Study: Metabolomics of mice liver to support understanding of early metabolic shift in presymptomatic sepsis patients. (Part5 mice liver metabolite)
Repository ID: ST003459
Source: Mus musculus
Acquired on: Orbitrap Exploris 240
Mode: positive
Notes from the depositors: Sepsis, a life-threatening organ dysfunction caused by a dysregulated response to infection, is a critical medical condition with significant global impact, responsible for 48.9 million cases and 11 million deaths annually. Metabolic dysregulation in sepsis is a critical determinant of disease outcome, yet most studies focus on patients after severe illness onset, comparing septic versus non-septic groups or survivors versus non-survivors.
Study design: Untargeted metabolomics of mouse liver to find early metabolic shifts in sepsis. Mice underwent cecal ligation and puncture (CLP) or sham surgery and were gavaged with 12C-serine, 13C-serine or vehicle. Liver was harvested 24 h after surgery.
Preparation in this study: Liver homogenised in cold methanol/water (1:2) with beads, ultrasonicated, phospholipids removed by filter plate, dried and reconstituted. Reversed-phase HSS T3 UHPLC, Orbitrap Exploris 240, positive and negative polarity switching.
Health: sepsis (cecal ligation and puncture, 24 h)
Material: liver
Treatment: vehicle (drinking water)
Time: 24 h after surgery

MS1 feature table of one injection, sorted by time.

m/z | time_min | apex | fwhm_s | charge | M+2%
344.211 | 5.95 | 5.2e5 | 3 | 1 | -
427.140 | 5.95 | 3.1e5 | 3 | - | -
327.181 | 5.95 | 1.6e5 | 3 | - | -
386.213 | 5.95 | 1.6e5 | 3 | - | -
345.145 | 5.95 | 1.5e5 | 3 | - | -
288.192 | 5.96 | 1.1e6 | 3 | - | -
310.174 | 5.96 | 4.1e5 | 3 | - | -
313.122 | 5.96 | 3.6e5 | 3 | 1 | -
199.144 | 5.96 | 3.3e5 | 3 | - | -
253.152 | 5.96 | 2.5e5 | 3 | - | -
645.876 | 5.96 | 2.1e5 | 3 | 2 | -
435.570 | 5.96 | 1.6e5 | 3 | 3 | -
201.069 | 5.96 | 1.5e5 | 3 | - | -
554.330 | 5.96 | 1.3e5 | 3 | - | -
430.920 | 5.96 | 1.3e5 | 3 | - | -
350.217 | 5.97 | 8.1e5 | 3 | 3 | -
524.822 | 5.97 | 6.3e5 | 3 | 2 | -
250.093 | 5.97 | 5.6e5 | 3 | - | -
361.198 | 5.97 | 4.0e5 | 3 | - | -
540.179 | 5.97 | 3.6e5 | 3 | 1 | -
450.209 | 5.97 | 3.1e5 | 3 | 2 | -
344.228 | 5.97 | 3.0e5 | 3 | - | -
652.852 | 5.97 | 1.1e5 | 3 | - | -
701.438 | 5.98 | 8.3e5 | 3 | 2 | -
283.126 | 5.98 | 2.3e5 | 3 | - | -
183.149 | 5.98 | 1.6e5 | 3 | - | -
572.313 | 5.98 | 1.5e5 | 3 | 3 | -
473.572 | 5.98 | 1.2e5 | 3 | - | -
254.094 | 5.99 | 1.2e6 | 3 | 1 | 29
603.829 | 5.99 | 8.1e5 | 3 | 2 | -
501.303 | 5.99 | 4.1e5 | 3 | - | -
343.531 | 5.99 | 3.9e5 | 3 | - | -
658.341 | 5.99 | 3.2e5 | 3 | 3 | -
541.792 | 5.99 | 3.1e5 | 3 | 2 | -
523.285 | 5.99 | 2.7e5 | 3 | 1 | -
722.054 | 5.99 | 2.7e5 | 2 | 3 | -
643.360 | 5.99 | 2.2e5 | 3 | 2 | -
429.243 | 5.99 | 2.0e5 | 3 | - | -
332.207 | 5.99 | 2.0e5 | 3 | - | -
790.879 | 5.99 | 1.6e5 | 3 | - | -
165.112 | 5.99 | 1.4e5 | 4 | - | -
485.246 | 5.99 | 1.3e5 | 3 | - | -
689.364 | 5.99 | 1.3e5 | 3 | 3 | -
708.372 | 5.99 | 1.3e5 | 3 | 3 | -
343.865 | 5.99 | 1.2e5 | 3 | - | -
256.175 | 6.00 | 8.0e5 | 3 | - | -
362.538 | 6.00 | 5.6e5 | 3 | 3 | -
133.086 | 6.00 | 5.2e5 | 3 | - | -
255.132 | 6.00 | 3.7e5 | 3 | - | -
462.238 | 6.00 | 3.3e5 | 3 | - | -
409.172 | 6.00 | 3.0e5 | 3 | - | -
195.113 | 6.00 | 2.3e5 | 3 | - | -
177.112 | 6.00 | 1.8e5 | 3 | - | -
241.095 | 6.00 | 1.7e5 | 3 | - | -
352.187 | 6.00 | 1.5e5 | 4 | - | -
530.764 | 6.00 | 1.2e5 | 4 | - | -
508.590 | 6.00 | 1.2e5 | 3 | 3 | -
267.134 | 6.02 | 5.9e5 | 3 | - | -
251.106 | 6.02 | 4.7e5 | 3 | - | -
359.543 | 6.02 | 4.4e5 | 3 | 3 | -
274.213 | 6.02 | 3.2e5 | 3 | - | -
359.229 | 6.02 | 2.2e5 | 3 | - | -
364.755 | 6.02 | 2.2e5 | 3 | - | -
685.616 | 6.02 | 2.1e5 | 3 | 2 | -
685.366 | 6.02 | 1.5e5 | 2 | 2 | -
269.096 | 6.02 | 1.3e5 | 3 | - | -
475.265 | 6.03 | 6.5e5 | 3 | 2 | -
219.134 | 6.03 | 4.9e5 | 3 | - | -
229.118 | 6.03 | 2.6e5 | 3 | - | -
317.179 | 6.03 | 2.3e5 | 3 | 3 | -
269.111 | 6.03 | 2.0e5 | 3 | - | -
201.123 | 6.03 | 2.0e5 | 5 | - | -
334.140 | 6.03 | 1.8e5 | 3 | - | -
526.362 | 6.03 | 1.7e5 | 7 | 2 | -
351.243 | 6.03 | 1.6e5 | 3 | 3 | -
434.249 | 6.04 | 1.2e6 | 3 | 2 | -
302.207 | 6.04 | 8.0e5 | 3 | 1 | -
450.218 | 6.04 | 4.7e5 | 3 | 2 | -
373.245 | 6.04 | 3.7e5 | 3 | - | -
845.509 | 6.04 | 3.0e5 | 3 | - | -
221.095 | 6.04 | 2.9e5 | 2 | - | -
705.446 | 6.04 | 2.5e5 | 3 | 2 | -
213.160 | 6.04 | 2.4e5 | 4 | - | -
293.117 | 6.04 | 2.1e5 | 3 | - | -
461.209 | 6.04 | 1.9e5 | 2 | - | -
324.190 | 6.04 | 1.6e5 | 3 | - | -
553.801 | 6.04 | 1.4e5 | 3 | 2 | -
648.688 | 6.04 | 1.4e5 | 3 | 3 | -
442.233 | 6.04 | 1.3e5 | 2 | - | -
118.086 | 6.05 | 9.0e5 | 56 | - | -
491.640 | 6.05 | 5.2e5 | 3 | 3 | -
296.158 | 6.05 | 4.9e5 | 3 | - | -
104.053 | 6.05 | 3.4e5 | 3 | - | -
470.633 | 6.05 | 2.5e5 | 3 | 3 | -
461.759 | 6.05 | 1.6e5 | 3 | - | -
208.133 | 6.05 | 1.4e5 | 5 | - | -
293.153 | 6.05 | 1.2e5 | 5 | - | -
330.213 | 6.05 | 1.2e5 | 5 | - | -
736.957 | 6.05 | 1.2e5 | 3 | 2 | -
368.703 | 6.06 | 4.5e5 | 3 | - | -
